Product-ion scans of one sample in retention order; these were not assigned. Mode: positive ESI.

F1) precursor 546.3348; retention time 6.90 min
509.276:44
487.291:55
433.243:38
432.242:39
432.212:23
431.233:177
377.175:24
376.177:175
375.171:999
320.112:73
319.108:379
263.043:103

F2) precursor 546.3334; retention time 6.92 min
509.272:42
487.286:32
431.234:224
393.184:64
376.173:206
375.168:999
375.101:23
355.964:25
337.123:47
320.110:69
319.105:435
299.011:29
295.153:24
290.903:24
282.053:26
263.042:79
256.252:34
227.029:32
199.152:24
195.151:26

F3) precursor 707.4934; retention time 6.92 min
707.495:999
669.198:26
551.540:29
532.264:42
455.268:27
356.079:35
311.193:25
308.969:25
300.264:32
277.131:31
223.205:35
219.099:31
219.037:25
195.002:27
164.031:27
149.101:25
109.104:27

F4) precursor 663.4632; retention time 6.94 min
663.467:999
661.125:14
622.034:70
598.309:14
579.266:27
573.166:15
548.227:14
531.259:32
530.995:14
524.473:71
524.420:14
523.467:172
523.390:28
438.046:15
422.117:14
419.123:14
415.299:15
357.161:18
261.076:18
254.247:19
225.230:17
203.102:21
184.983:16
168.879:15
165.169:19
157.020:15
125.134:17
123.124:33

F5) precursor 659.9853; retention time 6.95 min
620.192:239
523.471:571
523.433:256
523.070:252
433.271:235
428.278:235
417.982:239
407.071:239
306.775:273
298.865:290
260.122:298
219.096:323
211.101:235
193.084:290
177.112:424
163.098:252
133.087:999

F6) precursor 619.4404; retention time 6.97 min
619.439:464
559.019:34
558.019:369
541.009:94
540.005:999
493.997:38
478.974:42
477.988:407
475.993:217
457.981:84
455.988:190
415.971:135
414.956:33
413.975:154
395.966:48
393.969:237
353.955:64
351.960:106
349.963:33
331.952:107
329.956:33
309.950:37
291.938:54
290.926:50
289.939:80
274.930:36
269.940:41
247.933:34

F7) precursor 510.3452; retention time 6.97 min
507.278:148
430.392:53
344.306:34
313.098:31
312.295:332
311.293:999
307.225:35
283.263:288
283.123:32
276.871:30
273.035:32
260.890:37
256.264:356
256.199:32
224.883:34
191.026:30
177.086:30
164.126:30
149.135:45
133.081:32
129.071:34
119.055:36
109.090:30
95.094:41

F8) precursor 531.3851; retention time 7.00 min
531.386:999
478.382:13
478.111:13
349.181:24
311.123:11
305.202:22
274.283:34
274.233:12
259.177:13
257.269:29
257.248:23
256.262:494
245.114:13
239.048:10
220.177:15
219.175:225
189.114:18
171.098:28
169.085:10
153.095:11
149.097:36
139.027:11
133.110:35
133.053:20
121.103:11
105.073:13

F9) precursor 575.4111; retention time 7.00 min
575.412:999
540.013:55
508.280:103
507.269:225
502.416:44
490.022:45
359.185:44
300.276:120
281.007:81
279.164:51
241.024:55
227.038:72
223.939:46
219.179:90
217.158:187
189.119:75
188.011:44
166.965:46
149.099:156
148.978:70
145.943:52
135.002:58
133.106:115
132.105:52
129.095:44
111.080:47
110.982:46
109.104:44

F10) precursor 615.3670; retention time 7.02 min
540.005:47
507.269:40
365.147:32
333.138:35
319.212:28
259.051:31
243.033:25
243.009:34
230.852:24
203.061:25
197.084:24
191.109:28
187.114:46
171.106:58
153.092:83
149.099:151
148.089:46
147.081:141
137.076:25
134.107:101
133.104:999
132.107:59
128.072:26
123.048:31
110.113:31
105.074:88
104.066:27
99.049:30

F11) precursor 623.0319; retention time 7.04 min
623.033:922
558.014:361
541.007:175
540.006:999
507.276:42
478.982:54
477.989:410
475.993:236
457.981:99
455.984:186
416.962:47
415.970:166
413.976:155
395.965:50
393.969:293
391.974:58
373.961:39
353.956:71
351.960:84
333.948:49
331.953:129
291.937:45
289.945:73
287.948:41
274.931:46
269.935:39
204.973:43
125.992:55

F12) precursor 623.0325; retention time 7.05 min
623.031:901
602.021:42
559.021:50
558.017:346
541.008:121
540.005:999
478.981:50
477.988:455
475.993:280
457.984:64
455.988:236
415.972:132
413.975:185
395.967:59
393.969:297
373.965:46
353.954:56
352.941:50
351.959:110
349.960:40
331.952:145
329.959:56
292.924:42
291.940:53
289.943:93
287.949:63
269.935:51
204.976:41

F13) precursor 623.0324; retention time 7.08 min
623.032:903
559.020:38
558.017:302
541.009:108
540.005:999
478.985:39
477.987:362
475.993:191
457.983:57
455.984:193
415.970:147
413.974:134
395.960:37
393.969:208
373.961:45
353.949:44
351.959:70
331.951:136
329.957:41
309.951:33
291.939:35
289.942:79
287.947:42
269.936:39
125.994:34

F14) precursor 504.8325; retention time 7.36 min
502.373:81
455.313:251
441.280:177
439.318:78
437.301:178
391.297:122
342.199:334
328.185:336
324.216:367
314.235:120
313.243:100
296.221:143
283.196:84
250.214:78
245.183:148
229.170:118
229.119:328
227.176:753
213.159:330
202.127:96
201.128:314
200.187:109
199.181:999
195.171:360
155.059:76
130.054:170
103.065:76
102.058:148

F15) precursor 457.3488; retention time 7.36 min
457.348:999
357.129:55
227.193:55
223.924:75
133.106:59
124.037:67
123.079:60
121.068:59
119.078:75

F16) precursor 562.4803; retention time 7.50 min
559.417:51
489.360:66
432.150:48
430.258:54
370.339:92
355.182:56
340.318:48
329.236:64
319.161:50
302.309:72
286.295:74
285.298:132
284.295:999
273.976:65
269.031:50
221.176:90
220.179:93
219.175:593
195.004:139
176.991:127
124.092:68

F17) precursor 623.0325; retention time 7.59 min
623.031:936
559.019:47
558.015:344
541.008:132
540.006:999
494.005:36
478.991:64
477.987:379
475.992:226
457.978:68
455.988:179
415.970:147
413.976:159
393.970:252
391.964:32
373.965:38
353.955:39
351.958:115
333.949:33
331.952:123
329.957:45
311.948:45
291.943:33
290.929:33
289.943:76
287.947:51
269.935:35
125.994:32

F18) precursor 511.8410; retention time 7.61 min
469.323:132
451.312:185
441.274:331
441.228:133
413.278:118
395.269:194
357.310:148
357.258:120
356.237:163
342.203:423
338.236:383
328.186:255
310.233:247
282.181:125
256.265:279
245.190:251
229.123:206
228.177:140
227.174:999
209.187:461
201.124:664
200.178:133
199.179:778
191.179:155
183.113:264
137.075:134
130.053:159
102.058:225

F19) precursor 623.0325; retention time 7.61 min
623.031:942
559.021:41
558.016:308
541.011:111
540.005:999
478.990:46
477.987:401
475.993:212
457.987:69
455.987:185
415.970:148
414.966:43
413.977:139
395.963:43
393.969:237
373.965:47
353.957:57
351.959:75
349.964:39
333.949:42
331.953:135
329.959:54
291.940:49
290.930:43
289.944:66
287.946:55
269.936:46
125.994:49

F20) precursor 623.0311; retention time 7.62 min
623.032:914
559.019:55
558.016:356
541.010:145
540.005:999
478.990:44
477.989:399
475.992:298
457.983:93
455.988:196
415.970:150
413.975:148
395.965:49
393.970:274
353.955:58
352.944:47
351.960:97
349.959:44
333.948:53
331.952:177
329.956:41
291.939:55
290.925:52
289.943:102
287.946:44
269.936:46
248.979:44
204.975:38

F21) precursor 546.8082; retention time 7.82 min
523.186:401
497.197:676
483.245:563
457.425:408
435.154:471
373.167:584
319.120:506
274.140:485
262.174:408
251.132:408
245.189:422
231.159:485
205.200:464
184.116:542
153.095:605
149.098:549
133.102:999
132.109:795

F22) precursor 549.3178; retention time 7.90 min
549.316:999
511.195:46
503.181:49
497.202:49
475.296:53
396.200:49
381.302:69
319.115:46
305.239:46
259.083:49
257.083:60
253.102:58
245.114:48
237.148:46
195.104:45
179.180:55
155.181:61
145.100:57
95.091:62

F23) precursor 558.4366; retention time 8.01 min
558.435:232
257.266:171
256.263:999

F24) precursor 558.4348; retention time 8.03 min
558.435:259
257.265:158
256.263:999

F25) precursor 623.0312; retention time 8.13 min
623.032:754
559.016:38
558.016:321
541.006:101
540.005:999
478.987:55
477.988:388
475.993:261
457.983:60
455.987:191
415.972:151
413.976:173
395.967:48
393.970:270
373.963:52
353.956:72
351.960:79
349.964:38
333.946:49
331.953:125
329.958:37
311.947:46
290.927:46
289.943:96
287.946:46
269.937:62
245.936:39
125.995:53

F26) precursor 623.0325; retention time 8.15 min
623.032:884
559.019:54
558.013:363
541.009:112
540.005:999
478.985:38
477.990:416
475.993:208
457.983:69
455.987:210
415.971:150
413.977:204
395.961:43
393.971:274
373.965:39
353.955:58
351.962:104
349.968:39
331.954:158
329.957:64
309.953:44
291.939:58
290.927:45
289.942:85
287.946:71
269.934:58
245.938:51
125.995:55

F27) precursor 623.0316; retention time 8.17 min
623.032:842
558.015:332
541.006:109
540.006:999
478.991:64
477.988:428
475.991:246
457.984:71
455.988:203
415.971:148
414.969:39
413.977:168
395.965:48
393.971:254
391.972:40
373.964:47
353.957:72
352.942:44
351.959:106
333.949:46
331.953:144
329.959:36
311.947:61
291.937:56
290.927:61
289.945:64
269.936:42
125.997:39

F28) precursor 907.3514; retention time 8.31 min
907.354:999
768.309:58
561.450:73
523.471:61
515.196:66
437.190:69
411.204:58
384.734:61
333.288:71
284.813:97
269.050:55
266.115:56
242.875:60
198.978:130
178.164:62
173.012:55
135.042:61
119.089:60
109.080:56

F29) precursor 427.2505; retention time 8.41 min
427.256:249
315.075:104
299.084:138
297.065:119
282.072:181
281.069:217
279.086:110
249.004:103
248.013:244
247.012:999
233.997:253
232.995:745
232.020:135
231.018:270
229.000:616
217.005:252
215.985:166
214.990:258
213.011:291
200.982:113
199.018:99
198.993:284
197.010:300
196.976:151
194.995:119
182.992:116
179.001:234
164.986:108

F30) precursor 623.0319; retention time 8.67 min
623.033:887
559.023:41
558.014:323
541.012:121
540.006:999
478.985:51
477.990:422
475.994:279
457.983:82
455.988:196
416.957:40
415.972:168
413.975:160
393.970:245
391.977:44
373.966:44
353.955:51
352.942:48
351.960:74
333.946:48
331.954:125
329.958:48
291.939:43
290.927:40
289.943:66
287.947:49
269.938:51
204.973:57

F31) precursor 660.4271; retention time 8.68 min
615.362:42
523.470:126
357.152:32
353.259:38
345.288:43
319.186:108
319.143:39
251.123:32
241.164:58
209.074:38
197.117:32
187.112:51
171.097:120
165.096:32
163.148:33
155.111:65
153.097:38
150.101:79
149.099:163
149.080:55
147.149:35
147.080:235
142.099:34
134.107:89
133.103:999
127.083:31
125.134:41
125.024:36

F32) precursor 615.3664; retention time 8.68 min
352.253:31
351.180:28
320.194:30
269.863:27
261.213:36
243.103:25
199.137:26
191.097:35
191.035:27
181.101:33
169.091:25
167.065:31
155.107:50
154.098:27
150.105:25
149.098:109
149.064:29
148.084:28
147.084:262
134.103:108
133.104:999
131.091:37
125.100:25
111.084:53
109.068:36
105.075:84

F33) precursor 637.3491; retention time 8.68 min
637.347:999
598.046:46
496.446:58
495.439:229
475.267:53
372.360:50
339.328:48
338.997:48
338.330:85
209.073:52
195.101:56
184.878:46
161.060:46
155.117:51

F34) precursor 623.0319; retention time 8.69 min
623.032:774
559.023:51
558.017:329
541.007:96
540.005:999
478.991:43
477.988:382
475.992:230
457.983:65
455.985:209
415.971:165
413.976:169
395.970:41
393.970:276
391.971:39
373.961:47
353.954:57
351.957:102
333.947:39
331.951:134
329.955:38
311.947:38
291.937:67
290.926:48
289.941:49
287.943:52
269.937:44
267.940:40

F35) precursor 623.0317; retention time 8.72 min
623.032:980
558.014:397
541.005:141
540.005:999
478.988:63
477.988:372
475.992:236
457.983:71
455.986:223
415.971:143
413.976:172
395.968:40
393.969:242
373.964:54
353.955:53
352.942:41
351.960:94
349.963:44
333.951:41
331.951:113
329.957:44
311.948:42
291.940:46
290.925:45
289.943:98
287.946:43
269.937:37
125.996:43

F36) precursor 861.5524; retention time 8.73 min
732.423:58
731.431:75
676.372:52
676.335:49
675.347:65
638.307:65
637.297:108
620.295:63
619.299:81
583.367:62
581.234:83
563.234:181
529.296:44
528.307:135
527.299:588
472.241:230
471.236:662
417.181:59
416.176:219
415.173:999
365.198:43
267.119:60
259.166:67
219.177:90
205.121:49
164.117:51
163.113:132
149.059:54

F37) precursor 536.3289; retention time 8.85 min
499.271:39
421.230:88
383.174:58
366.168:142
365.167:774
327.114:86
310.107:148
309.104:936
282.279:151
271.055:81
254.046:116
253.042:999
177.010:24
147.119:50

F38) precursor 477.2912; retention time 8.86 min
383.171:34
366.167:43
365.166:164
327.114:63
310.108:108
309.104:473
309.064:28
271.053:62
254.045:91
253.042:999
195.035:29
147.118:98

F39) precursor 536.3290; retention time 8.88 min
499.270:36
453.781:22
422.231:29
421.230:61
421.190:35
384.183:23
383.174:62
367.173:24
366.172:150
366.137:43
365.164:835
336.801:43
327.116:62
310.106:190
309.103:969
283.284:38
283.258:31
282.277:292
281.303:28
271.047:38
255.053:31
254.047:201
253.042:999
177.132:20
169.104:22
161.133:40
147.117:45

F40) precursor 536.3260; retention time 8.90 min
499.285:53
489.794:47
426.799:65
421.234:42
383.184:46
367.170:94
366.170:175
365.167:947
363.173:79
327.106:52
311.283:36
310.106:109
309.105:999
299.306:75
298.887:46
283.285:113
282.278:714
281.295:165
271.055:127
254.045:114
253.042:912
203.178:36
191.104:44
177.012:44
137.131:58
125.027:37
124.017:34
109.108:45

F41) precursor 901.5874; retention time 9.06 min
901.590:999
784.361:18
740.469:24
731.510:19
659.360:63
646.343:73
645.343:125
539.028:18
538.523:26
538.481:33
537.491:33
523.467:26
518.059:18
457.221:22
445.363:18
367.274:24
365.100:40
340.778:19
314.276:41
313.275:20
299.247:21
285.242:20
261.145:19
248.978:19
219.173:18
195.003:117
176.992:19
123.090:19

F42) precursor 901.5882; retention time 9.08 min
901.588:999
673.392:10
660.363:22
659.361:50
647.365:7
646.358:28
645.344:109
645.264:7
633.336:6
631.330:19
538.481:6
537.486:19
524.478:11
523.463:12
406.088:6
405.130:9
365.109:9
347.106:6
315.293:7
314.276:6
313.273:15
301.262:6
300.262:7
299.250:34
286.233:7
195.002:7
145.052:8
127.038:8

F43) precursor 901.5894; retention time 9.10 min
901.593:999
753.464:34
659.366:49
646.355:31
645.342:163
538.536:35
538.492:60
537.483:38
523.467:28
365.114:31
316.050:32
314.277:57
303.939:27
302.821:36
300.250:31
299.268:36
290.126:27
284.810:47
209.077:45
205.131:28
197.069:30
195.008:44
191.067:26
165.117:49
124.089:29
104.984:34
97.106:58
95.091:27

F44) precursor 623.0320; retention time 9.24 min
623.032:794
559.015:51
558.013:368
541.010:121
540.005:999
478.989:41
477.988:404
475.991:216
457.984:80
455.985:224
415.972:150
413.975:138
395.969:47
393.970:266
373.959:61
353.957:43
352.945:55
351.960:113
333.948:48
331.954:180
329.960:49
311.942:47
291.940:58
290.927:58
289.941:101
269.938:41
204.975:49
125.995:65

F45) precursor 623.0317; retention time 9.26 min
623.032:820
559.018:53
558.015:371
541.012:103
540.006:999
478.987:54
477.988:408
475.992:237
457.982:48
455.984:183
415.970:152
413.974:124
411.981:39
395.967:62
393.969:284
391.972:41
373.962:51
354.942:44
353.954:68
351.960:116
333.950:58
331.953:149
329.957:55
309.952:52
292.924:48
291.939:59
289.941:93
287.945:56

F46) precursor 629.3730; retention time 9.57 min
629.370:999
627.559:79
528.870:77
461.445:54
457.354:52
349.288:50
341.108:63
327.330:57
315.308:48
305.162:49
287.257:60
277.101:65
270.908:49
265.149:50
258.140:48
258.100:48
255.161:55
251.128:75
216.107:57
205.117:67
191.027:74
190.881:50
163.144:54
137.138:52
124.089:66
123.061:58
111.081:49
105.072:53

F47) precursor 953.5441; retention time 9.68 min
767.329:39
732.418:205
731.416:530
730.295:55
729.294:93
712.297:43
711.280:85
677.365:65
676.359:293
675.353:454
621.291:49
620.293:247
619.288:532
566.242:37
565.237:111
564.232:438
563.228:999
563.157:59
527.296:98
513.249:70
472.242:40
471.241:144
416.181:55
415.176:247
205.126:92
163.113:323
149.061:239
107.051:52

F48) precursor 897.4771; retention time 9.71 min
895.632:68
840.771:60
731.413:63
711.305:78
677.362:67
676.351:97
675.341:248
620.297:113
619.291:266
564.233:263
563.229:999
516.114:60
472.236:67
471.227:106
415.164:89
397.146:62
337.161:112
319.998:61
219.173:96
219.101:63
205.119:154
165.087:73
164.110:103
163.112:469
159.074:86
149.062:125
109.108:84
107.053:140

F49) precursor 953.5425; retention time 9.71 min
733.428:77
732.418:115
731.415:223
729.284:64
711.269:84
677.367:63
676.344:86
675.357:253
621.266:48
620.284:276
619.297:310
565.214:83
564.232:310
563.224:999
513.238:50
471.241:141
457.186:65
417.368:60
415.174:78
385.033:47
275.175:51
206.107:50
205.125:117
163.115:279
155.107:63
149.058:191
124.965:47
107.051:99

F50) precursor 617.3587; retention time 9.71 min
615.582:999
615.476:51
558.015:46
540.023:70
539.964:59
523.259:40
521.213:49
507.330:37
492.205:38
475.987:51
473.423:39
429.306:40
416.274:44
391.244:38
336.120:75
333.050:56
313.330:36
270.990:36
259.170:264
222.125:48
219.177:344
209.189:42
203.135:40
185.096:40
179.087:56
178.032:39
174.053:47
139.047:47

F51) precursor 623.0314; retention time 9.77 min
623.033:836
558.019:379
541.014:143
540.004:999
517.452:65
478.980:51
477.986:373
475.993:223
457.977:73
455.985:173
415.971:153
413.981:140
393.972:192
391.971:50
353.960:56
351.964:119
331.954:137
311.946:60
291.937:68
289.942:51
275.165:56
269.934:60
267.939:57
257.152:70
247.172:60
229.158:160
201.163:60
149.099:77

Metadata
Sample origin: Bacillus subtilis
MS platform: maXis
Strain: EA-CB0015
Genotype: morphotype ML
Title: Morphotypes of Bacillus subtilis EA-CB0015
